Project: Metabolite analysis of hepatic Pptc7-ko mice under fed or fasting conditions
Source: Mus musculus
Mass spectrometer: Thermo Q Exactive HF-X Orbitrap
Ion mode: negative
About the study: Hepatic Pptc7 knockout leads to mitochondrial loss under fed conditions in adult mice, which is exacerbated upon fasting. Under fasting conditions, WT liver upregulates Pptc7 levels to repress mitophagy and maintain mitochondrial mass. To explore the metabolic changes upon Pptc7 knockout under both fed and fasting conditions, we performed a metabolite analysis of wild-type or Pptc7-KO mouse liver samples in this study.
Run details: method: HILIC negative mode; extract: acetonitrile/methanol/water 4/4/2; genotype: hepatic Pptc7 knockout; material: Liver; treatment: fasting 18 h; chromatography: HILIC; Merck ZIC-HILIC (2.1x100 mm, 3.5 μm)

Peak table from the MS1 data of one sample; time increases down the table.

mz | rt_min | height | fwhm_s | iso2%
136.990 | 13.26 | 2.4e6 | 14 | -
155.037 | 13.29 | 6.5e5 | 7 | -
136.935 | 13.32 | 6.7e5 | 32 | -
133.013 | 13.35 | 1.8e6 | 3 | -
155.035 | 13.37 | 7.5e5 | 35 | -
133.013 | 13.38 | 1.9e6 | 45 | -
194.905 | 13.38 | 1.2e6 | 116 | -
194.058 | 13.38 | 1.1e6 | 5 | -
79.956 | 13.38 | 4.3e6 | 2 | -
155.125 | 13.40 | 1.6e6 | 3 | -
154.875 | 13.40 | 1.6e6 | 4 | -
173.103 | 13.40 | 1.6e6 | 3 | -
172.809 | 13.40 | 1.5e6 | 4 | -
95.979 | 13.40 | 1.2e6 | 70 | -
233.153 | 13.40 | 8.8e5 | 4 | -
141.124 | 13.40 | 8.6e5 | 3 | -
140.907 | 13.40 | 8.2e5 | 4 | -
232.692 | 13.40 | 7.8e5 | 4 | -
247.049 | 13.44 | 1.4e6 | 6 | -
230.022 | 13.45 | 1.4e6 | 7 | -
76.969 | 13.46 | 1.3e6 | 46 | -
154.967 | 13.47 | 6.1e5 | 6 | -
172.917 | 13.47 | 6.0e5 | 5 | -
234.914 | 13.49 | 8.8e5 | 116 | -
91.029 | 13.50 | 1.2e6 | 49 | -
84.950 | 13.54 | 1.7e6 | 23 | -
154.875 | 13.60 | 1.9e6 | 3 | -
172.809 | 13.60 | 1.8e6 | 3 | -
155.124 | 13.60 | 1.3e6 | 3 | -
173.103 | 13.60 | 1.2e6 | 3 | -
232.693 | 13.60 | 9.2e5 | 3 | -
140.907 | 13.60 | 9.0e5 | 3 | -
233.152 | 13.60 | 7.0e5 | 6 | -
141.123 | 13.60 | 6.3e5 | 7 | -
140.985 | 13.63 | 1.2e6 | 9 | -
79.956 | 13.65 | 4.6e6 | 4 | -
111.946 | 13.65 | 2.4e6 | 2 | -
116.927 | 13.67 | 9.2e5 | 142 | -
154.967 | 13.68 | 6.8e5 | 11 | -
154.965 | 13.73 | 8.1e5 | 62 | -
